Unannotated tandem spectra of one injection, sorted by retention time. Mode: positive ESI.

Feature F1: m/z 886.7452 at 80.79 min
```
184.0123/1000
185.0119/167
630.3188/71
703.7511/89
798.3419/64
826.7939/223
828.2753/154
868.2531/101
869.0056/268
869.9537/94
```

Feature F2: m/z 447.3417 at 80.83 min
```
85.0962/92
141.0771/619
149.0689/56
289.1767/1000
307.1523/340
387.2769/65
389.0818/68
411.3466/39
430.3854/61
```

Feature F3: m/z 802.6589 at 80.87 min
```
183.9909/1000
619.7661/32
742.9211/42
744.7246/49
784.6367/92
```

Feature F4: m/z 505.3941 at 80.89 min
```
221.0424/72
443.4097/108
445.2654/231
446.0484/164
447.2517/143
462.3201/120
487.3712/1000
488.2720/498
489.0028/71
496.6730/348
```

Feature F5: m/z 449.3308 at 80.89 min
```
137.9988/399
179.0240/782
207.9626/261
224.9757/642
265.9853/388
266.0015/351
266.9835/1000
304.9403/238
391.2242/200
431.3699/271
```

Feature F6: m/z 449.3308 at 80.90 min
```
193.0590/81
289.1807/105
291.1178/119
389.0192/576
390.0816/154
391.0982/482
405.6715/199
413.2714/109
431.2658/1000
432.2393/142
```

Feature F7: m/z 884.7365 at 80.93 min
```
183.9376/1000
867.0454/96
```

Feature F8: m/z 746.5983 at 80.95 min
```
184.0329/1000
547.3983/86
605.6001/392
687.9216/32
727.9060/40
728.7990/72
729.7002/62
```

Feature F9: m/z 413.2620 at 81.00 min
```
189.0853/55
301.1185/1000
313.1558/51
353.1942/110
354.7018/88
355.3687/53
367.2622/43
370.8046/47
395.2981/298
396.2070/90
```

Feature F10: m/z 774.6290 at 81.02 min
```
184.0003/1000
575.5938/54
651.7328/30
714.4161/34
731.6752/124
756.7966/116
```

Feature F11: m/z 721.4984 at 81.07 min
```
184.0225/1000
185.0122/122
551.6385/65
661.4286/230
663.2383/104
676.9867/117
698.4099/64
702.7476/84
703.5123/188
704.5309/115
```

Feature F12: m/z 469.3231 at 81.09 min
```
329.1545/596
359.0737/351
387.2389/103
395.3303/163
409.2319/1000
410.2496/243
411.1529/218
427.3382/146
451.3569/851
452.2763/501
```

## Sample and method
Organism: Homo sapiens
MS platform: LTQ Orbitrap Velos
Preparation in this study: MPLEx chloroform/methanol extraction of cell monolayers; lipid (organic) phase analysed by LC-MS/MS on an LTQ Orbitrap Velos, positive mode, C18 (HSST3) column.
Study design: Human Calu-3 lung cells were infected with pandemic H1N1 influenza virus (Cal04) or mock-infected, and lipids were profiled over a time course. Five biological replicates per condition and time point were collected.
Strain: Calu-3
Treatment: mock infection
Extract: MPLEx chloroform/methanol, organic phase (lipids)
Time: 48 h
Method: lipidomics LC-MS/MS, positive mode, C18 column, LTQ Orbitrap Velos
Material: cultured lung cells, lipid extract
Study: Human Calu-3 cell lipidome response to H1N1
